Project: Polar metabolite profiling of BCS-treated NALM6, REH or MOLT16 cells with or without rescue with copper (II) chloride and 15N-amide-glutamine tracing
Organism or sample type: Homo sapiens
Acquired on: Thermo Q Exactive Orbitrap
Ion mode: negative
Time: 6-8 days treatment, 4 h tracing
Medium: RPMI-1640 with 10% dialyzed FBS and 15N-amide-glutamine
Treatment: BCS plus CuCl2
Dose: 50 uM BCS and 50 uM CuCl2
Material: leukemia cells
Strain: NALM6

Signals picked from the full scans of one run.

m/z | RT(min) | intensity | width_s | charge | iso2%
446.972 | 2.82 | 6.5e6 | 4 | 1 | 8
226.019 | 2.82 | 4.3e6 | 3 | 1 | 4
94.981 | 2.92 | 5.4e6 | 15 | - | -
222.983 | 3.04 | 5.4e6 | 3 | 1 | 4
222.983 | 3.12 | 8.5e6 | 6 | 1 | 4
446.972 | 3.14 | 4.8e6 | 6 | 1 | -
193.009 | 3.24 | 1.1e7 | 18 | - | -
178.993 | 3.27 | 4.1e7 | 25 | 1 | 4
458.910 | 3.31 | 2.1e7 | 12 | 1 | 18
410.960 | 3.31 | 1.7e7 | 4 | 1 | 7
222.983 | 3.31 | 7.9e6 | 4 | 1 | 4
121.001 | 3.31 | 4.3e6 | 13 | 1 | -
167.995 | 3.31 | 4.0e6 | 10 | 1 | -
150.003 | 3.31 | 3.5e6 | 15 | - | -
319.970 | 3.31 | 3.4e6 | 18 | 1 | 9
365.975 | 3.34 | 1.2e7 | 4 | 1 | -
94.981 | 3.36 | 6.0e6 | 19 | - | -
228.951 | 3.39 | 9.1e6 | 6 | 1 | -
126.970 | 3.41 | 5.9e6 | 12 | - | -
122.993 | 3.44 | 7.5e6 | 12 | - | -
228.951 | 3.46 | 1.2e7 | 3 | - | -
222.983 | 3.46 | 5.9e6 | 4 | 1 | -
124.996 | 3.54 | 4.3e6 | 9 | - | -
129.021 | 3.61 | 2.0e7 | 15 | - | -
426.937 | 3.63 | 2.7e8 | 7 | 1 | 12
148.995 | 3.63 | 2.5e7 | 6 | 1 | 4
458.909 | 3.63 | 2.4e7 | 6 | 1 | 17
338.958 | 3.63 | 2.0e7 | 4 | 1 | 12
365.975 | 3.63 | 1.9e7 | 4 | 1 | 9
292.965 | 3.63 | 1.8e7 | 6 | - | -
126.970 | 3.63 | 1.7e7 | 15 | 1 | -
410.960 | 3.63 | 9.2e6 | 6 | 1 | -
121.001 | 3.63 | 5.5e6 | 10 | - | -
222.983 | 3.63 | 4.8e6 | 3 | 1 | 5
150.003 | 3.63 | 4.6e6 | 6 | - | -
156.960 | 3.63 | 4.0e6 | 23 | - | -
129.021 | 3.68 | 1.8e7 | 4 | 1 | -
153.994 | 3.68 | 5.4e6 | 9 | - | -
382.948 | 3.73 | 3.4e6 | 20 | - | -
154.964 | 3.76 | 4.6e7 | 22 | - | -
790.938 | 3.76 | 3.6e7 | 9 | 1 | 23
126.970 | 3.76 | 1.9e7 | 9 | - | -
822.910 | 3.76 | 5.7e6 | 7 | 1 | -
142.964 | 3.76 | 4.9e6 | 58 | - | -
379.007 | 3.76 | 3.4e6 | 7 | 1 | -
422.997 | 3.78 | 3.8e6 | 19 | 1 | -
394.944 | 3.80 | 4.6e6 | 11 | - | -
110.993 | 3.80 | 3.0e7 | 13 | 1 | -
122.993 | 3.80 | 2.8e7 | 15 | - | -
276.988 | 3.80 | 9.5e6 | 6 | - | -
184.962 | 3.83 | 8.8e7 | 36 | 1 | 9
153.994 | 3.88 | 9.2e6 | 10 | - | -
258.978 | 3.92 | 3.6e6 | 8 | - | -
426.937 | 3.95 | 1.4e8 | 3 | - | -
396.960 | 3.95 | 9.9e7 | 3 | - | -
790.938 | 3.95 | 2.1e8 | 6 | 1 | 25
276.988 | 3.95 | 2.2e7 | 3 | - | -
822.910 | 3.95 | 1.6e7 | 6 | 1 | -
338.958 | 3.95 | 1.1e7 | 3 | - | -
124.996 | 3.95 | 9.1e6 | 7 | - | -
394.992 | 3.95 | 8.1e6 | 10 | - | -
394.944 | 3.95 | 6.5e6 | 4 | - | -
458.910 | 3.95 | 6.1e6 | 4 | - | -
151.982 | 3.95 | 5.0e6 | 6 | - | -
394.757 | 3.95 | 3.4e6 | 8 | - | -
197.482 | 3.97 | 4.3e6 | 16 | - | -
276.988 | 4.00 | 1.5e7 | 3 | - | -
338.958 | 4.00 | 4.2e6 | 3 | - | -
289.954 | 4.00 | 3.3e6 | 4 | - | -
122.993 | 4.02 | 4.2e7 | 16 | - | -
228.952 | 4.05 | 1.7e7 | 15 | - | -
153.994 | 4.05 | 9.0e6 | 10 | - | -
129.021 | 4.10 | 4.4e6 | 13 | - | -
106.997 | 4.10 | 4.2e6 | 16 | - | -
258.088 | 4.10 | 3.8e6 | 7 | - | -
153.994 | 4.14 | 9.7e6 | 6 | - | -
154.986 | 4.14 | 8.0e6 | 17 | - | -
426.937 | 4.17 | 7.9e7 | 7 | 1 | 11
122.993 | 4.17 | 5.3e7 | 6 | - | -
394.987 | 4.17 | 5.6e6 | 27 | - | -
151.982 | 4.22 | 6.4e6 | 13 | - | -
257.869 | 4.22 | 6.3e6 | 4 | - | -
169.993 | 4.27 | 1.4e8 | 28 | - | -
122.993 | 4.27 | 5.9e7 | 6 | - | -
258.094 | 4.27 | 8.2e6 | 6 | - | -
110.993 | 4.29 | 5.8e7 | 33 | - | -
258.092 | 4.29 | 9.3e6 | 20 | - | -
338.958 | 4.29 | 6.3e6 | 3 | - | -
395.000 | 4.29 | 4.3e6 | 7 | - | -
395.175 | 4.29 | 4.3e6 | 12 | - | -
156.960 | 4.29 | 3.2e6 | 16 | - | -
135.988 | 4.34 | 9.0e6 | 52 | - | -
257.874 | 4.34 | 8.3e6 | 9 | - | -
106.997 | 4.36 | 5.1e6 | 12 | - | -
94.996 | 4.36 | 4.6e6 | 12 | - | -
276.982 | 4.36 | 4.1e6 | 4 | - | -
138.993 | 4.36 | 3.3e6 | 4 | - | -
258.978 | 4.39 | 1.5e7 | 15 | - | -
790.938 | 4.41 | 2.9e8 | 4 | 1 | 22
276.988 | 4.41 | 2.6e7 | 6 | - | -
